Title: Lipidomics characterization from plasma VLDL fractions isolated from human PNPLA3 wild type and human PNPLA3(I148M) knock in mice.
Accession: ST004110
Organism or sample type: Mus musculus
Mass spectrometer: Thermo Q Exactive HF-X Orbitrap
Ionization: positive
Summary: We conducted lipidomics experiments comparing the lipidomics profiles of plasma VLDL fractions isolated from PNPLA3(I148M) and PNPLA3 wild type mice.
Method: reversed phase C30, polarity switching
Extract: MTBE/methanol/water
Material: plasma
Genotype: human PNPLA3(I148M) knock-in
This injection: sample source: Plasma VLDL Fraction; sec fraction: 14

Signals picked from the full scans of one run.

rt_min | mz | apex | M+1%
21.04 | 291.2537 | 1.9e5 | -
21.04 | 341.1568 | 1.8e5 | -
21.04 | 267.1567 | 1.5e5 | -
21.04 | 240.1080 | 1.4e5 | -
21.04 | 267.1434 | 1.3e5 | -
21.05 | 269.1605 | 2.2e5 | -
21.05 | 432.2806 | 1.8e5 | -
21.05 | 257.1359 | 1.5e5 | -
21.07 | 691.6734 | 3.8e5 | -
21.07 | 443.1831 | 3.8e5 | -
21.07 | 726.6110 | 2.2e5 | -
21.07 | 637.6246 | 2.0e5 | -
21.07 | 356.2852 | 1.9e5 | -
21.07 | 293.1720 | 1.7e5 | -
21.07 | 210.0850 | 1.6e5 | -
21.08 | 839.7104 | 2.6e5 | -
21.08 | 266.1728 | 2.6e5 | -
21.08 | 219.1450 | 2.4e5 | -
21.08 | 751.6334 | 1.8e5 | -
21.08 | 232.1545 | 1.7e5 | -
21.08 | 252.1812 | 1.6e5 | -
21.08 | 209.1649 | 1.3e5 | -
21.10 | 912.8009 | 2.4e5 | 79
21.10 | 270.1424 | 1.9e5 | -
21.10 | 990.8661 | 1.9e5 | -
21.10 | 735.6370 | 1.5e5 | -
21.10 | 240.1530 | 1.5e5 | -
21.11 | 215.0791 | 3.9e5 | -
21.11 | 226.0991 | 2.7e5 | -
21.11 | 237.1334 | 2.4e5 | -
21.11 | 700.6044 | 2.3e5 | -
21.11 | 437.1935 | 2.1e5 | -
21.11 | 219.0859 | 2.0e5 | -
21.11 | 266.1965 | 1.8e5 | -
21.11 | 224.1501 | 1.7e5 | -
21.11 | 278.2689 | 1.7e5 | -
21.11 | 278.1600 | 1.5e5 | -
21.11 | 341.1932 | 1.4e5 | -
21.11 | 429.3186 | 1.3e5 | -
21.13 | 551.2408 | 2.4e5 | -
21.13 | 294.9388 | 2.0e5 | -
21.13 | 337.2343 | 2.0e5 | -
21.13 | 263.1493 | 1.8e5 | -
21.14 | 976.8308 | 2.0e5 | -
21.14 | 406.2930 | 1.8e5 | -
21.14 | 997.8472 | 1.6e5 | -
21.16 | 425.3663 | 2.5e5 | -
21.16 | 408.3321 | 2.0e5 | -
21.16 | 210.0985 | 1.8e5 | -
21.16 | 309.2032 | 1.8e5 | -
21.16 | 453.3981 | 1.6e5 | -
21.19 | 870.8277 | 3.8e5 | -
21.19 | 231.1451 | 3.0e5 | -
21.19 | 668.6171 | 2.8e5 | -
21.19 | 295.2127 | 2.2e5 | -
21.19 | 208.6891 | 1.9e5 | -
21.20 | 248.1352 | 4.1e5 | -
21.20 | 244.1656 | 4.0e5 | -
21.20 | 914.8551 | 3.7e5 | -
21.20 | 421.3517 | 2.4e5 | -
21.21 | 477.4774 | 2.3e5 | -
21.23 | 224.7768 | 4.1e5 | -
21.23 | 307.2490 | 2.6e5 | -
21.23 | 213.0866 | 2.5e5 | -
21.24 | 225.4463 | 4.1e5 | -
21.24 | 224.1758 | 3.8e5 | -
21.24 | 225.4530 | 3.7e5 | -
21.24 | 921.7311 | 3.7e5 | -
21.24 | 290.2337 | 2.8e5 | -
21.26 | 393.3327 | 4.4e5 | -
21.26 | 364.3421 | 4.2e5 | -
21.26 | 505.5096 | 3.8e5 | -
21.26 | 527.4353 | 3.3e5 | -
21.26 | 280.0966 | 3.2e5 | -
21.26 | 827.7093 | 3.1e5 | -
21.26 | 686.6575 | 2.8e5 | -
21.26 | 301.4877 | 2.8e5 | -
21.26 | 325.1616 | 2.7e5 | -
21.26 | 667.6627 | 2.6e5 | -
21.26 | 265.2021 | 2.5e5 | -
21.27 | 752.5214 | 4.2e5 | -
21.27 | 910.7861 | 3.6e5 | -
21.27 | 993.7842 | 3.4e5 | -
21.27 | 325.1981 | 2.8e5 | -
21.30 | 359.1674 | 4.4e5 | -
21.30 | 915.8146 | 4.2e5 | -
21.30 | 510.4044 | 3.7e5 | -
21.30 | 743.6766 | 3.2e5 | -
21.30 | 227.0703 | 2.5e5 | -
21.30 | 440.3852 | 2.2e5 | -
21.30 | 255.2178 | 2.0e5 | -
21.30 | 787.6761 | 1.9e5 | -
21.32 | 212.1941 | 3.4e5 | -
21.32 | 248.0453 | 3.3e5 | -
21.32 | 212.1881 | 3.1e5 | -
21.32 | 589.6034 | 2.0e5 | -
21.33 | 869.6997 | 3.8e5 | -
21.33 | 647.6272 | 2.5e5 | -
21.36 | 540.4478 | 2.7e5 | -
21.36 | 913.8051 | 2.2e5 | -
21.36 | 267.1568 | 2.0e5 | -
21.36 | 343.2457 | 1.8e5 | -
21.36 | 364.3056 | 1.4e5 | -
21.38 | 365.1359 | 2.8e5 | -
21.39 | 286.2376 | 2.1e5 | -
21.39 | 249.1560 | 1.7e5 | -
21.39 | 702.5373 | 1.6e5 | -
21.42 | 214.2165 | 2.5e5 | -
21.42 | 414.2697 | 1.3e5 | -
21.43 | 728.6189 | 3.7e5 | -
21.43 | 385.3467 | 3.2e5 | -
21.43 | 367.3361 | 2.7e5 | -
21.43 | 886.7863 | 2.0e5 | -
21.43 | 722.6571 | 1.8e5 | -
21.43 | 794.7007 | 1.8e5 | -
21.43 | 425.2872 | 1.7e5 | -
21.43 | 305.1572 | 1.6e5 | -
21.43 | 245.1361 | 1.5e5 | -
21.45 | 867.7417 | 3.4e5 | 64
21.45 | 955.7734 | 3.2e5 | 57
21.45 | 744.6742 | 1.8e5 | -
21.45 | 301.1262 | 1.8e5 | -
21.45 | 496.3849 | 1.6e5 | -
21.45 | 475.3936 | 1.5e5 | -
21.45 | 735.6384 | 1.5e5 | -
21.45 | 201.1234 | 1.3e5 | -
21.46 | 287.1466 | 2.1e5 | -
21.46 | 294.1551 | 2.0e5 | -
21.46 | 248.1869 | 1.8e5 | -
21.46 | 740.7018 | 1.8e5 | -
21.48 | 437.1935 | 2.5e5 | -
21.48 | 799.6497 | 2.5e5 | -
21.48 | 841.7268 | 2.4e5 | -
21.48 | 265.2387 | 2.1e5 | -
21.48 | 337.2343 | 2.0e5 | -
21.48 | 356.2853 | 1.9e5 | -
21.48 | 409.1984 | 1.8e5 | -
21.48 | 309.2033 | 1.6e5 | -
21.48 | 271.1763 | 1.5e5 | -
21.48 | 294.2277 | 1.1e5 | -
21.49 | 213.0869 | 2.1e5 | -
21.49 | 331.2092 | 1.6e5 | -
21.49 | 229.1048 | 1.6e5 | -
21.51 | 893.7574 | 3.2e5 | 86
21.51 | 929.7575 | 2.3e5 | 69
21.51 | 369.2978 | 2.1e5 | -
21.51 | 815.7142 | 1.7e5 | -
21.51 | 959.8408 | 1.7e5 | -
21.51 | 207.1492 | 1.6e5 | -
21.51 | 262.0504 | 1.5e5 | -
21.51 | 249.1330 | 1.4e5 | -
21.51 | 278.2690 | 1.3e5 | -
21.52 | 740.5774 | 1.8e5 | -
21.52 | 277.2019 | 1.6e5 | -
21.54 | 344.1760 | 3.4e5 | -
21.54 | 221.1758 | 1.8e5 | -
21.54 | 444.3237 | 1.8e5 | -
21.54 | 725.6882 | 1.6e5 | -
21.54 | 291.2540 | 1.4e5 | -
21.54 | 252.1811 | 1.4e5 | -
21.55 | 311.2558 | 2.0e5 | -
21.55 | 408.3322 | 1.8e5 | -
21.55 | 518.2603 | 1.7e5 | -
21.55 | 432.2383 | 1.6e5 | -
21.57 | 989.8621 | 3.1e5 | -
21.57 | 787.6869 | 1.9e5 | -
21.57 | 279.1438 | 1.7e5 | -
21.57 | 406.2930 | 1.6e5 | -
21.57 | 335.9783 | 1.5e5 | -
21.57 | 360.3236 | 1.4e5 | -
21.58 | 221.1012 | 1.9e5 | -
21.58 | 801.4959 | 1.4e5 | -
21.60 | 329.1935 | 1.7e5 | -
21.61 | 997.8605 | 2.7e5 | -
21.61 | 837.5911 | 1.6e5 | -
21.61 | 267.1435 | 1.4e5 | -
21.63 | 923.7464 | 3.8e5 | -
21.63 | 225.6993 | 3.3e5 | -
21.63 | 916.8302 | 3.3e5 | -
21.63 | 332.1489 | 2.5e5 | -
21.63 | 225.9505 | 1.7e5 | -
21.64 | 995.8017 | 3.4e5 | -
21.64 | 918.8467 | 3.4e5 | -
21.64 | 990.8662 | 2.7e5 | -
21.64 | 372.2803 | 2.4e5 | -
21.64 | 483.2720 | 2.3e5 | -
21.64 | 469.3932 | 2.2e5 | -
21.64 | 343.2241 | 2.2e5 | -
21.64 | 321.2644 | 2.1e5 | -
21.64 | 265.2022 | 2.1e5 | -
21.64 | 240.1453 | 2.0e5 | -
21.64 | 420.3318 | 2.0e5 | -
21.64 | 667.6628 | 2.0e5 | -
21.64 | 320.2559 | 2.0e5 | -
21.64 | 255.1450 | 1.9e5 | -
21.64 | 222.1348 | 1.9e5 | -
21.64 | 202.1437 | 1.8e5 | -
21.64 | 365.1922 | 1.7e5 | -
21.64 | 255.2177 | 1.7e5 | -
21.64 | 224.1500 | 1.5e5 | -
